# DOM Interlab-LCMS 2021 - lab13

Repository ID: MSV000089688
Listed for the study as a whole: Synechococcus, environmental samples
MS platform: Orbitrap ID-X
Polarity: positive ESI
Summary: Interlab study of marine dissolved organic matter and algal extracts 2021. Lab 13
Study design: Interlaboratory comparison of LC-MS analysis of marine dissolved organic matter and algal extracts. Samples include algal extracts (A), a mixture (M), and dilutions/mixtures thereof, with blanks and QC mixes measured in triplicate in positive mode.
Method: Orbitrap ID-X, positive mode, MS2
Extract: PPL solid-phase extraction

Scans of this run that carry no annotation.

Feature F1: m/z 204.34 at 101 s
84.13 ... 85, 85.04 ... 32, 109.17 ... 35, 111.15 ... 32, 126.18 ... 114, 137.20 ... 62, 138.19 ... 138, 140.21 ... 39, 144.21 ... 61, 173.54 ... 79, 173.55 ... 106, 178.85 ... 24, 186.31 ... 46, 187.28 ... 39, 204.29 ... 33, 204.30 ... 202, 204.32 ... 90, 204.34 ... 1000

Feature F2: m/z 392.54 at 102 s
71.16 ... 148, 72.16 ... 57, 111.15 ... 66, 126.18 ... 65, 146.85 ... 64, 149.17 ... 1000, 150.18 ... 482, 167.20 ... 140, 174.29 ... 446, 260.37 ... 109, 347.47 ... 61, 351.47 ... 107, 375.49 ... 181, 375.53 ... 57, 392.49 ... 61, 392.53 ... 124, 392.56 ... 542, 392.60 ... 419

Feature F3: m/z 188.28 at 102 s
55.11 ... 131, 56.11 ... 75, 60.10 ... 278, 69.10 ... 64, 82.15 ... 254, 83.13 ... 969, 84.13 ... 1000, 86.15 ... 200, 93.13 ... 28, 98.16 ... 128, 100.17 ... 69, 110.17 ... 315, 111.15 ... 782, 126.18 ... 411, 128.20 ... 997, 152.22 ... 126, 170.25 ... 772, 188.28 ... 92

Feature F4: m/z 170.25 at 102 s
55.11 ... 262, 55.99 ... 91, 56.11 ... 88, 60.10 ... 222, 82.15 ... 255, 83.13 ... 1000, 84.13 ... 854, 86.15 ... 228, 98.16 ... 131, 110.17 ... 334, 111.15 ... 590, 115.09 ... 225, 126.18 ... 146, 128.20 ... 668, 129.08 ... 122, 152.22 ... 108, 170.25 ... 169, 170.26 ... 167

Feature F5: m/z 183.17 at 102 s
57.00 ... 132, 67.12 ... 22, 73.01 ... 212, 91.04 ... 120, 95.18 ... 35, 114.08 ... 1000, 119.09 ... 83, 123.20 ... 57, 124.20 ... 37, 132.11 ... 623, 142.10 ... 106, 142.12 ... 30, 155.14 ... 72, 160.13 ... 203, 183.20 ... 59, 183.28 ... 28, 183.29 ... 104, 183.33 ... 30

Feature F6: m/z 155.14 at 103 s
67.12 ... 55, 73.01 ... 773, 73.15 ... 26, 81.15 ... 47, 91.04 ... 619, 95.11 ... 25, 95.14 ... 57, 109.07 ... 78, 114.08 ... 1000, 114.20 ... 99, 125.13 ... 165, 127.20 ... 34, 132.10 ... 209, 155.17 ... 139, 155.19 ... 25, 155.22 ... 38, 155.27 ... 28, 155.31 ... 45

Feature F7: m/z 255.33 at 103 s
58.12 ... 102, 74.13 ... 50, 130.19 ... 149, 133.18 ... 124, 144.19 ... 78, 146.20 ... 87, 147.21 ... 93, 158.24 ... 281, 159.23 ... 537, 160.23 ... 78, 176.27 ... 605, 208.25 ... 351, 237.30 ... 94, 238.29 ... 409, 255.30 ... 70, 255.33 ... 289, 255.39 ... 241, 255.42 ... 1000

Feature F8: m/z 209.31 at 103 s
59.11 ... 458, 77.14 ... 133, 85.04 ... 550, 87.13 ... 841, 89.15 ... 392, 103.07 ... 98, 103.14 ... 1000, 103.18 ... 140, 124.10 ... 110, 149.24 ... 214, 163.26 ... 449, 195.27 ... 108, 209.30 ... 166, 209.32 ... 260, 209.34 ... 531, 209.34 ... 113, 209.36 ... 128, 209.38 ... 176

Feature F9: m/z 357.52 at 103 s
88.05 ... 18, 173.54 ... 67, 251.35 ... 38, 265.38 ... 26, 282.40 ... 81, 283.41 ... 135, 289.40 ... 33, 294.39 ... 31, 297.44 ... 113, 310.42 ... 96, 311.43 ... 125, 323.40 ... 27, 340.44 ... 24, 342.48 ... 55, 357.47 ... 28, 357.52 ... 1000, 357.56 ... 51, 357.59 ... 21

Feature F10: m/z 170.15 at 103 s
55.11 ... 218, 55.99 ... 70, 56.11 ... 102, 60.10 ... 218, 82.15 ... 247, 83.13 ... 1000, 84.13 ... 896, 86.15 ... 193, 98.16 ... 150, 110.17 ... 304, 111.15 ... 539, 115.09 ... 222, 126.18 ... 154, 128.20 ... 681, 129.08 ... 141, 152.22 ... 103, 170.25 ... 157, 170.27 ... 137

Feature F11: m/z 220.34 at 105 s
60.10 ... 36, 82.15 ... 31, 83.13 ... 75, 84.13 ... 87, 110.17 ... 36, 111.15 ... 79, 115.09 ... 16, 126.18 ... 54, 128.20 ... 108, 133.22 ... 30, 138.12 ... 6, 170.25 ... 183, 188.28 ... 36, 188.29 ... 35, 220.32 ... 79, 220.33 ... 30, 220.35 ... 1000, 220.39 ... 132

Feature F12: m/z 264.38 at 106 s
97.12 ... 10, 154.20 ... 13, 160.27 ... 27, 185.27 ... 28, 196.29 ... 47, 200.31 ... 27, 203.30 ... 64, 204.30 ... 25, 214.32 ... 23, 218.33 ... 150, 220.35 ... 26, 228.33 ... 51, 246.36 ... 365, 246.39 ... 26, 264.35 ... 38, 264.38 ... 1000, 264.42 ... 617, 264.46 ... 154

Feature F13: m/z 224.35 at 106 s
57.00 ... 88, 58.12 ... 32, 73.01 ... 55, 79.13 ... 39, 91.04 ... 36, 91.14 ... 28, 93.16 ... 145, 98.07 ... 77, 114.08 ... 1000, 121.18 ... 58, 132.11 ... 174, 142.10 ... 565, 156.13 ... 32, 160.13 ... 227, 165.22 ... 86, 224.31 ... 31, 224.35 ... 337, 224.39 ... 413

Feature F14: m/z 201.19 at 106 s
57.00 ... 59, 81.15 ... 102, 95.18 ... 118, 114.08 ... 202, 115.06 ... 60, 116.09 ... 448, 123.20 ... 122, 132.10 ... 1000, 142.10 ... 82, 150.13 ... 204, 151.23 ... 96, 156.13 ... 75, 160.13 ... 303, 160.23 ... 61, 178.13 ... 70, 178.16 ... 99, 201.27 ... 101, 201.35 ... 74

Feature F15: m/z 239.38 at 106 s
59.11 ... 96, 74.10 ... 94, 89.15 ... 141, 95.18 ... 84, 103.14 ... 80, 130.11 ... 83, 144.21 ... 91, 151.27 ... 89, 173.54 ... 104, 175.30 ... 340, 191.24 ... 81, 193.32 ... 160, 211.35 ... 87, 221.35 ... 146, 239.34 ... 179, 239.38 ... 1000, 239.41 ... 125, 239.42 ... 122

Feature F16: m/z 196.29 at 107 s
75.01 ... 39, 108.15 ... 28, 113.09 ... 29, 116.08 ... 123, 116.12 ... 38, 120.16 ... 114, 122.18 ... 102, 123.19 ... 117, 134.11 ... 31, 134.15 ... 28, 134.19 ... 45, 138.19 ... 26, 138.23 ... 41, 138.26 ... 25, 151.21 ... 209, 166.25 ... 1000, 180.28 ... 25, 180.32 ... 51

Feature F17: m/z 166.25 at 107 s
106.17 ... 44, 108.15 ... 40, 120.16 ... 145, 120.20 ... 117, 122.18 ... 245, 123.19 ... 147, 124.20 ... 42, 134.19 ... 99, 138.23 ... 75, 140.21 ... 70, 143.11 ... 114, 146.85 ... 40, 148.26 ... 120, 151.21 ... 192, 166.21 ... 139, 166.25 ... 1000, 166.29 ... 195, 166.32 ... 119

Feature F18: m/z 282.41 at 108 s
74.10 ... 90, 149.24 ... 84, 151.22 ... 97, 160.23 ... 44, 178.26 ... 133, 191.30 ... 56, 194.31 ... 149, 197.24 ... 19, 224.31 ... 139, 236.36 ... 275, 240.36 ... 67, 246.38 ... 67, 264.38 ... 45, 264.40 ... 43, 282.41 ... 1000, 282.43 ... 156, 282.45 ... 494, 282.49 ... 88

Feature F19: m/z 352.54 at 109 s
74.13 ... 639, 85.11 ... 42, 88.16 ... 175, 98.16 ... 120, 112.19 ... 211, 118.20 ... 1000, 132.23 ... 163, 142.23 ... 104, 160.26 ... 116, 173.54 ... 78, 174.28 ... 303, 320.49 ... 115, 335.46 ... 87, 352.49 ... 83, 352.52 ... 346, 352.55 ... 348, 352.56 ... 104

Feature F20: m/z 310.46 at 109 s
59.11 ... 11, 73.10 ... 7, 135.18 ... 15, 146.85 ... 8, 157.20 ... 6, 161.26 ... 24, 236.35 ... 20, 247.15 ... 6, 250.39 ... 11, 260.37 ... 14, 278.40 ... 100, 292.41 ... 17, 292.44 ... 15, 293.40 ... 27, 310.43 ... 33, 310.46 ... 1000, 310.51 ... 224, 310.54 ... 24

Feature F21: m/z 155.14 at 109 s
67.12 ... 68, 73.01 ... 895, 81.15 ... 49, 85.15 ... 27, 91.04 ... 623, 95.14 ... 89, 97.11 ... 24, 109.07 ... 98, 109.17 ... 27, 114.08 ... 1000, 114.20 ... 128, 125.13 ... 154, 127.20 ... 31, 132.10 ... 235, 155.14 ... 31, 155.17 ... 126, 155.22 ... 35, 155.31 ... 68

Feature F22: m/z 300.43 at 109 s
93.16 ... 18, 126.18 ... 20, 162.25 ... 29, 173.54 ... 47, 179.30 ... 45, 182.26 ... 20, 192.07 ... 18, 226.37 ... 196, 240.43 ... 18, 246.39 ... 33, 254.13 ... 31, 264.42 ... 58, 282.41 ... 224, 283.41 ... 18, 300.43 ... 1000, 300.46 ... 98, 300.48 ... 270, 300.51 ... 138

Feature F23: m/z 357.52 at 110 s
84.16 ... 238, 129.23 ... 317, 138.19 ... 119, 163.24 ... 141, 173.54 ... 414, 186.28 ... 243, 227.36 ... 917, 261.33 ... 129, 271.40 ... 1000, 272.40 ... 139, 279.36 ... 145, 290.97 ... 91, 300.47 ... 407, 325.38 ... 140, 325.41 ... 191, 342.45 ... 131, 343.44 ... 210, 344.50 ... 326

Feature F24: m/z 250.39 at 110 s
88.13 ... 55, 105.14 ... 67, 146.20 ... 142, 168.13 ... 30, 176.28 ... 40, 190.31 ... 36, 203.27 ... 29, 204.28 ... 78, 204.34 ... 46, 232.31 ... 267, 232.33 ... 72, 232.36 ... 57, 233.32 ... 41, 250.27 ... 32, 250.33 ... 89, 250.35 ... 200, 250.39 ... 1000, 250.43 ... 329

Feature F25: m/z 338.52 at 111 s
85.11 ... 58, 87.13 ... 284, 98.16 ... 152, 127.16 ... 47, 130.22 ... 588, 142.23 ... 92, 146.23 ... 179, 160.26 ... 206, 173.54 ... 94, 288.43 ... 171, 306.46 ... 1000, 321.43 ... 160, 321.46 ... 102, 338.46 ... 81, 338.50 ... 451, 338.51 ... 278, 338.53 ... 984, 338.57 ... 165

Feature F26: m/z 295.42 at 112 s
69.10 ... 124, 71.12 ... 84, 81.11 ... 110, 97.12 ... 596, 99.14 ... 128, 103.14 ... 72, 109.14 ... 187, 127.16 ... 494, 141.19 ... 86, 173.54 ... 100, 187.25 ... 1000, 215.13 ... 82, 219.30 ... 302, 233.16 ... 136, 236.36 ... 79, 247.33 ... 129, 278.38 ... 69, 278.41 ... 83

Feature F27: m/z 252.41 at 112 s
126.14 ... 41, 132.10 ... 26, 147.21 ... 45, 164.31 ... 77, 178.26 ... 37, 188.10 ... 26, 192.29 ... 50, 194.12 ... 26, 206.29 ... 28, 206.32 ... 28, 206.36 ... 28, 212.15 ... 35, 234.31 ... 27, 234.34 ... 361, 252.34 ... 55, 252.37 ... 303, 252.41 ... 1000, 252.45 ... 239

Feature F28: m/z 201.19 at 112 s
57.00 ... 57, 81.15 ... 125, 95.18 ... 141, 114.08 ... 231, 116.09 ... 421, 123.20 ... 151, 132.10 ... 1000, 133.09 ... 70, 150.13 ... 253, 151.22 ... 101, 156.13 ... 77, 160.13 ... 334, 178.13 ... 63, 178.16 ... 103, 201.23 ... 63, 201.27 ... 56, 201.30 ... 66, 201.35 ... 72

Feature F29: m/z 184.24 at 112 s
66.10 ... 110, 78.11 ... 113, 82.15 ... 45, 87.13 ... 59, 106.13 ... 297, 110.17 ... 55, 114.08 ... 54, 124.16 ... 69, 124.20 ... 89, 124.23 ... 73, 142.19 ... 1000, 142.23 ... 56, 152.26 ... 226, 170.21 ... 869, 184.24 ... 337, 184.28 ... 84, 184.32 ... 286, 184.35 ... 44

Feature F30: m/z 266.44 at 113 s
113.13 ... 27, 136.20 ... 95, 162.24 ... 150, 164.31 ... 96, 173.54 ... 35, 188.24 ... 106, 206.27 ... 106, 206.32 ... 52, 222.40 ... 33, 248.34 ... 29, 248.37 ... 39, 248.41 ... 30, 249.37 ... 44, 266.35 ... 177, 266.37 ... 71, 266.40 ... 323, 266.44 ... 1000, 266.47 ... 126

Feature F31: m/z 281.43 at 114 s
74.10 ... 11, 151.22 ... 14, 173.55 ... 15, 178.26 ... 20, 194.31 ... 13, 207.32 ... 12, 221.31 ... 32, 221.35 ... 19, 236.36 ... 32, 245.37 ... 451, 246.38 ... 14, 263.36 ... 13, 263.40 ... 241, 264.38 ... 25, 281.34 ... 11, 281.39 ... 75, 281.43 ... 1000, 281.47 ... 35

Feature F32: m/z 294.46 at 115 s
58.12 ... 25, 81.15 ... 18, 83.13 ... 21, 132.10 ... 37, 156.26 ... 66, 173.54 ... 22, 173.55 ... 36, 178.26 ... 19, 212.15 ... 52, 233.36 ... 28, 249.37 ... 23, 262.39 ... 25, 276.40 ... 38, 276.43 ... 30, 277.39 ... 72, 294.42 ... 200, 294.46 ... 1000, 294.50 ... 262

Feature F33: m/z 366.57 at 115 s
85.11 ... 60, 98.16 ... 87, 99.14 ... 80, 126.22 ... 84, 146.85 ... 67, 170.25 ... 90, 174.28 ... 227, 188.28 ... 86, 188.31 ... 86, 307.43 ... 83, 334.52 ... 113, 349.45 ... 123, 349.49 ... 181, 366.48 ... 179, 366.52 ... 253, 366.53 ... 263, 366.55 ... 1000, 366.58 ... 457

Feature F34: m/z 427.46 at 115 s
71.16 ... 16, 111.15 ... 15, 129.18 ... 24, 212.27 ... 22, 213.30 ... 22, 241.36 ... 19, 244.32 ... 26, 253.37 ... 16, 257.33 ... 21, 269.38 ... 416, 270.38 ... 42, 271.40 ... 190, 272.40 ... 21, 283.41 ... 17, 285.39 ... 36, 299.42 ... 54, 300.43 ... 31, 427.46 ... 1000

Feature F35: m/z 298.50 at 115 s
80.13 ... 55, 83.17 ... 104, 95.18 ... 59, 126.18 ... 255, 127.16 ... 94, 137.23 ... 76, 168.27 ... 260, 173.55 ... 55, 181.23 ... 41, 186.30 ... 533, 193.35 ... 56, 213.29 ... 74, 280.43 ... 66, 280.47 ... 347, 298.42 ... 66, 298.44 ... 113, 298.46 ... 490, 298.50 ... 1000

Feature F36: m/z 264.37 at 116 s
84.13 ... 170, 112.15 ... 48, 126.18 ... 251, 137.16 ... 113, 154.20 ... 186, 155.19 ... 53, 169.22 ... 279, 172.23 ... 98, 179.21 ... 53, 196.25 ... 77, 199.26 ... 68, 214.28 ... 69, 218.33 ... 69, 232.31 ... 76, 246.36 ... 116, 264.38 ... 1000, 264.42 ... 808, 264.46 ... 470

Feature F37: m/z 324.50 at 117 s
59.11 ... 49, 83.13 ... 38, 85.11 ... 21, 115.19 ... 38, 123.20 ... 28, 154.20 ... 22, 173.54 ... 95, 261.38 ... 33, 262.37 ... 37, 279.41 ... 48, 292.43 ... 30, 306.40 ... 29, 307.40 ... 28, 307.43 ... 133, 324.43 ... 43, 324.47 ... 186, 324.50 ... 1000, 324.54 ... 251

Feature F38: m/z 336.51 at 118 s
89.15 ... 31, 97.12 ... 23, 104.12 ... 17, 173.54 ... 91, 208.34 ... 90, 275.41 ... 49, 277.39 ... 37, 291.42 ... 35, 295.42 ... 27, 301.42 ... 34, 305.42 ... 29, 318.49 ... 32, 319.44 ... 157, 336.44 ... 54, 336.48 ... 151, 336.49 ... 58, 336.51 ... 1000, 336.55 ... 241

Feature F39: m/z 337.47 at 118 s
85.11 ... 84, 87.13 ... 133, 98.16 ... 76, 127.16 ... 67, 130.22 ... 253, 146.23 ... 191, 160.26 ... 145, 274.38 ... 74, 275.41 ... 88, 277.39 ... 84, 301.42 ... 88, 306.46 ... 419, 319.45 ... 279, 320.45 ... 75, 337.44 ... 143, 337.47 ... 1000, 337.51 ... 862, 337.55 ... 164

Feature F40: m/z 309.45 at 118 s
59.11 ... 383, 113.17 ... 249, 135.18 ... 355, 136.21 ... 172, 161.26 ... 578, 173.54 ... 230, 173.55 ... 199, 180.28 ... 196, 209.32 ... 195, 229.14 ... 143, 236.35 ... 184, 265.38 ... 242, 278.40 ... 947, 279.41 ... 167, 292.41 ... 243, 292.44 ... 382, 292.48 ... 193, 293.40 ... 1000

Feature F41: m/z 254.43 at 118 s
87.13 ... 27, 123.23 ... 17, 151.20 ... 29, 168.30 ... 63, 173.55 ... 17, 176.25 ... 14, 180.32 ... 28, 194.31 ... 19, 198.28 ... 151, 231.22 ... 35, 236.33 ... 37, 236.36 ... 17, 236.40 ... 102, 237.36 ... 17, 254.35 ... 44, 254.39 ... 156, 254.43 ... 1000, 254.46 ... 173

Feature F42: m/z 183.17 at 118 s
57.00 ... 122, 59.99 ... 27, 73.01 ... 198, 81.15 ... 26, 91.04 ... 109, 95.18 ... 31, 114.08 ... 1000, 119.09 ... 72, 121.18 ... 26, 123.20 ... 75, 124.20 ... 112, 132.10 ... 579, 142.10 ... 115, 142.12 ... 33, 155.14 ... 76, 160.13 ... 171, 183.28 ... 28, 183.29 ... 41

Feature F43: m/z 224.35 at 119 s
57.00 ... 82, 58.12 ... 35, 73.01 ... 65, 79.13 ... 61, 91.04 ... 38, 93.16 ... 188, 98.07 ... 97, 114.08 ... 1000, 121.18 ... 72, 132.11 ... 186, 138.10 ... 36, 142.10 ... 553, 156.13 ... 34, 160.13 ... 251, 165.22 ... 133, 224.31 ... 45, 224.35 ... 382, 224.39 ... 520

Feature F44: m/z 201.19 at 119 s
57.00 ... 60, 81.15 ... 128, 93.16 ... 58, 95.18 ... 147, 114.08 ... 231, 116.09 ... 414, 121.22 ... 65, 123.20 ... 168, 132.11 ... 1000, 142.10 ... 89, 150.13 ... 190, 151.23 ... 101, 156.13 ... 72, 160.13 ... 335, 178.13 ... 58, 178.16 ... 82, 201.30 ... 143, 201.35 ... 90

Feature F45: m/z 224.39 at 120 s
57.00 ... 80, 58.12 ... 61, 73.01 ... 108, 79.13 ... 82, 91.04 ... 65, 93.16 ... 258, 114.08 ... 1000, 121.18 ... 98, 132.11 ... 544, 142.10 ... 356, 155.14 ... 64, 156.13 ... 73, 160.13 ... 588, 165.22 ... 140, 183.17 ... 58, 224.31 ... 78, 224.35 ... 467, 224.39 ... 719

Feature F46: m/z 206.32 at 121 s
57.02 ... 25, 60.14 ... 23, 85.04 ... 1000, 103.07 ... 229, 103.16 ... 37, 107.16 ... 37, 121.10 ... 94, 126.11 ... 154, 131.18 ... 52, 144.14 ... 158

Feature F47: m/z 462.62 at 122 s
76.17 ... 34, 84.94 ... 37, 126.18 ... 49, 150.30 ... 36, 166.77 ... 36, 173.54 ... 143, 226.29 ... 45, 259.34 ... 54, 359.39 ... 65, 363.47 ... 47, 409.52 ... 62, 427.51 ... 70, 427.55 ... 53, 444.58 ... 53, 445.57 ... 106, 462.62 ... 1000, 462.64 ... 108, 462.68 ... 67

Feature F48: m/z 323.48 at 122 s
83.13 ... 38, 85.11 ... 53, 111.15 ... 39, 127.16 ... 39, 173.54 ... 94, 173.55 ... 79, 206.32 ... 34, 261.38 ... 34, 278.38 ... 47, 279.41 ... 47, 305.42 ... 117, 305.45 ... 129, 306.40 ... 59, 306.44 ... 40, 323.41 ... 39, 323.45 ... 383, 323.48 ... 585, 323.53 ... 1000

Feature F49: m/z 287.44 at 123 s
60.10 ... 125, 82.15 ... 67, 83.13 ... 231, 84.13 ... 277, 98.16 ... 97, 110.17 ... 174, 111.15 ... 363, 118.20 ... 212, 126.18 ... 287, 128.20 ... 417, 152.22 ... 205, 166.21 ... 40, 170.25 ... 1000, 173.54 ... 111, 227.12 ... 132, 287.42 ... 176, 287.45 ... 189, 287.46 ... 333

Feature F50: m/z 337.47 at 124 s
107.19 ... 333, 113.17 ... 448, 122.19 ... 856, 136.21 ... 525, 146.23 ... 546, 147.23 ... 354, 173.54 ... 863, 173.55 ... 463, 232.33 ... 332, 234.28 ... 298, 275.38 ... 389, 276.36 ... 407, 294.39 ... 339, 310.99 ... 320, 321.43 ... 1000, 321.46 ... 646, 322.45 ... 836, 322.48 ... 468

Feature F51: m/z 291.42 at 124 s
74.13 ... 56, 105.14 ... 72, 110.17 ... 55, 173.54 ... 55, 204.28 ... 86, 205.30 ... 81, 229.38 ... 55, 232.31 ... 281, 241.36 ... 46, 245.37 ... 52, 250.33 ... 134, 251.30 ... 81, 273.39 ... 233, 274.38 ... 66, 274.42 ... 132, 291.39 ... 76, 291.42 ... 1000, 291.46 ... 566

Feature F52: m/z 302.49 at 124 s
62.12 ... 60, 81.15 ... 70, 84.16 ... 35, 102.19 ... 1000, 123.24 ... 288, 128.23 ... 37, 184.35 ... 22, 302.44 ... 49, 302.50 ... 835

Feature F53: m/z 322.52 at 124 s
85.11 ... 11, 123.23 ... 41, 138.19 ... 12, 145.19 ... 6, 173.54 ... 22, 192.36 ... 28, 249.37 ... 10, 263.36 ... 11, 277.08 ... 6, 277.39 ... 18, 290.45 ... 19, 304.49 ... 22, 305.41 ... 30, 305.45 ... 16, 322.41 ... 11, 322.45 ... 70, 322.48 ... 162, 322.52 ... 1000

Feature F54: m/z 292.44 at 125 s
96.18 ... 70, 119.20 ... 19, 127.16 ... 12, 159.22 ... 24, 173.55 ... 32, 191.26 ... 21, 228.36 ... 19, 233.31 ... 17, 246.39 ... 27, 248.37 ... 15, 251.29 ... 28, 256.39 ... 26, 274.41 ... 193, 275.37 ... 44, 275.41 ... 15, 292.41 ... 127, 292.44 ... 1000, 292.48 ... 517

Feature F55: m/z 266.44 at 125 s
138.26 ... 18, 164.31 ... 19, 173.54 ... 32, 206.32 ... 29, 222.41 ... 48, 248.37 ... 33, 249.37 ... 40, 266.40 ... 191, 266.44 ... 1000

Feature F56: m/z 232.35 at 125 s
83.13 ... 88, 84.13 ... 91, 85.11 ... 339, 98.16 ... 292, 99.14 ... 185, 106.07 ... 81, 111.15 ... 97, 126.18 ... 130, 128.20 ... 182, 138.19 ... 208, 140.21 ... 273, 196.29 ... 97, 214.32 ... 69, 232.31 ... 72, 232.33 ... 85, 232.36 ... 1000, 232.38 ... 194, 232.40 ... 177

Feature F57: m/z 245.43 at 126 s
69.14 ... 127, 79.13 ... 55, 96.18 ... 105, 97.16 ... 32, 114.20 ... 1000, 115.09 ... 46, 115.19 ... 43, 132.23 ... 216, 173.54 ... 37, 177.15 ... 32, 195.18 ... 36, 199.27 ... 38, 227.40 ... 157, 228.39 ... 652, 245.33 ... 34, 245.37 ... 63, 245.41 ... 161, 245.43 ... 797

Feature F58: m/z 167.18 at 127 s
57.02 ... 91, 57.09 ... 87, 75.12 ... 42, 79.13 ... 52, 85.04 ... 1000, 93.16 ... 57, 103.07 ... 232, 107.19 ... 96, 121.10 ... 105, 121.22 ... 42, 125.19 ... 52, 126.11 ... 49, 144.14 ... 43, 149.17 ... 51, 149.24 ... 54, 167.24 ... 51, 167.27 ... 110, 167.28 ... 40

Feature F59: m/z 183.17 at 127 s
57.00 ... 144, 73.01 ... 219, 81.15 ... 25, 91.04 ... 127, 95.18 ... 47, 109.17 ... 26, 114.08 ... 1000, 119.09 ... 89, 123.20 ... 84, 132.11 ... 563, 142.10 ... 116, 142.12 ... 28, 155.14 ... 83, 160.13 ... 200, 165.25 ... 27, 173.54 ... 36, 183.28 ... 38, 183.29 ... 30

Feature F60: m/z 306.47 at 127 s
96.18 ... 130, 119.20 ... 16, 126.18 ... 17, 137.20 ... 41, 163.24 ... 18, 173.54 ... 26, 185.26 ... 24, 191.26 ... 20, 228.36 ... 29, 256.39 ... 26, 263.40 ... 19, 264.91 ... 7, 266.17 ... 7, 274.41 ... 175, 289.40 ... 55, 306.44 ... 129, 306.47 ... 1000, 306.51 ... 219

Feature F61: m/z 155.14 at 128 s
67.12 ... 97, 73.01 ... 1000, 73.15 ... 96, 81.15 ... 73, 91.04 ... 801, 95.14 ... 94, 95.18 ... 47, 97.12 ... 53, 109.07 ... 182, 109.17 ... 85, 114.08 ... 955, 114.20 ... 235, 127.20 ... 68, 132.11 ... 595, 155.14 ... 76, 155.21 ... 111, 155.22 ... 186, 155.31 ... 149

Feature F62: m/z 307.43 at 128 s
59.11 ... 40, 96.18 ... 66, 97.18 ... 38, 116.19 ... 74, 159.18 ... 20, 169.22 ... 22, 173.54 ... 76, 214.32 ... 67, 245.37 ... 119, 261.38 ... 35, 263.40 ... 62, 275.37 ... 38, 275.42 ... 118, 289.40 ... 173, 289.44 ... 70, 307.43 ... 1000, 307.47 ... 594, 307.51 ... 150

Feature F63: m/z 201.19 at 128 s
55.11 ... 86, 67.12 ... 87, 79.13 ... 74, 81.15 ... 178, 95.14 ... 74, 95.18 ... 208, 109.17 ... 80, 114.08 ... 303, 116.09 ... 385, 119.20 ... 97, 123.20 ... 220, 132.10 ... 1000, 150.13 ... 196, 151.22 ... 137, 156.13 ... 99, 160.13 ... 333, 178.13 ... 79, 201.35 ... 113

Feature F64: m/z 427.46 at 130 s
71.16 ... 31, 85.19 ... 42, 101.16 ... 32, 111.15 ... 40, 129.18 ... 42, 147.21 ... 37, 212.27 ... 27, 213.30 ... 24, 241.36 ... 24, 244.32 ... 27, 269.38 ... 423, 270.38 ... 57, 271.40 ... 196, 285.39 ... 36, 299.42 ... 70, 300.43 ... 36, 427.46 ... 1000, 427.63 ... 35

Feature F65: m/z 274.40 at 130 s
56.10 ... 376, 72.15 ... 72, 74.13 ... 152, 84.13 ... 171, 88.16 ... 802, 139.18 ... 160, 143.26 ... 84, 151.19 ... 64, 167.20 ... 185, 173.54 ... 138, 183.25 ... 107, 214.32 ... 107, 256.37 ... 334, 274.38 ... 133, 274.40 ... 238, 274.41 ... 1000, 274.45 ... 404, 274.47 ... 70

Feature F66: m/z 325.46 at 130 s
75.10 ... 98, 93.13 ... 152, 231.34 ... 73, 262.37 ... 70, 266.37 ... 70, 275.38 ... 77, 279.37 ... 69, 279.41 ... 126, 284.58 ... 97, 289.41 ... 83, 290.39 ... 84, 293.40 ... 76, 307.43 ... 389, 308.42 ... 160, 325.43 ... 80, 325.46 ... 1000, 325.50 ... 885, 325.54 ... 141

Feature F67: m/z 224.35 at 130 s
57.00 ... 71, 58.12 ... 65, 73.01 ... 109, 79.13 ... 74, 91.04 ... 63, 93.16 ... 266, 114.08 ... 1000, 121.18 ... 118, 132.11 ... 555, 142.10 ... 355, 155.14 ... 63, 156.13 ... 65, 160.13 ... 581, 165.22 ... 172, 183.17 ... 62, 224.31 ... 178, 224.35 ... 483, 224.39 ... 374

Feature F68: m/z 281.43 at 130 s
176.28 ... 57, 179.29 ... 46, 193.32 ... 138, 194.31 ... 33, 207.32 ... 41, 219.37 ... 49, 221.31 ... 32, 237.36 ... 58, 245.37 ... 133, 263.33 ... 16, 263.36 ... 42, 263.40 ... 212, 264.38 ... 47, 281.34 ... 27, 281.38 ... 35, 281.39 ... 113, 281.43 ... 1000, 281.47 ... 103

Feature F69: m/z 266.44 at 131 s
127.16 ... 53, 173.54 ... 21, 180.32 ... 25, 181.23 ... 8, 198.31 ... 110, 199.26 ... 13, 206.32 ... 16, 221.35 ... 16, 222.41 ... 32, 248.36 ... 13, 248.37 ... 21, 248.41 ... 22, 249.37 ... 21, 266.37 ... 42, 266.39 ... 49, 266.40 ... 137, 266.44 ... 1000, 266.47 ... 49

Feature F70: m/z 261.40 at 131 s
72.15 ... 800, 84.13 ... 592, 110.17 ... 292, 118.20 ... 489, 127.21 ... 195, 144.21 ... 322, 146.84 ... 41, 146.86 ... 34, 151.24 ... 182, 169.26 ... 331, 211.32 ... 342, 215.33 ... 167, 229.32 ... 141, 229.34 ... 244, 243.35 ... 639, 244.36 ... 137, 261.38 ... 1000, 261.42 ... 210

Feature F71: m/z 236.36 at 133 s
93.16 ... 217, 123.20 ... 240, 149.22 ... 210, 150.24 ... 180, 155.09 ... 239, 164.23 ... 261, 173.12 ... 365, 173.15 ... 244, 173.54 ... 221, 177.28 ... 383, 191.31 ... 330, 192.29 ... 271, 193.29 ... 175, 201.30 ... 217, 205.30 ... 224, 219.33 ... 1000, 219.37 ... 167, 220.31 ... 193

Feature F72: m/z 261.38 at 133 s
61.07 ... 43, 72.15 ... 930, 84.13 ... 658, 110.17 ... 208, 118.20 ... 583, 144.21 ... 336, 146.85 ... 50, 169.26 ... 199, 198.31 ... 126, 211.32 ... 246, 215.33 ... 152, 229.32 ... 155, 229.35 ... 149, 243.35 ... 500, 244.36 ... 171, 261.38 ... 1000, 261.40 ... 148, 261.42 ... 168

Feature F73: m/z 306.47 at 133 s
61.93 ... 8, 83.16 ... 22, 96.18 ... 173, 119.20 ... 22, 126.18 ... 17, 137.20 ... 44, 173.54 ... 35, 183.08 ... 9, 191.26 ... 31, 228.36 ... 32, 245.37 ... 23, 256.39 ... 50, 258.37 ... 19, 274.41 ... 168, 289.40 ... 45, 306.44 ... 183, 306.47 ... 1000, 306.51 ... 221

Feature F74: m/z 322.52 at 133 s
71.12 ... 26, 85.11 ... 7, 97.12 ... 7, 99.14 ... 12, 122.22 ... 12, 123.23 ... 34, 138.19 ... 12, 140.25 ... 11, 173.54 ... 28, 192.37 ... 16, 263.36 ... 11, 277.39 ... 25, 304.49 ... 14, 305.42 ... 31, 305.45 ... 13, 322.45 ... 73, 322.49 ... 182, 322.52 ... 1000
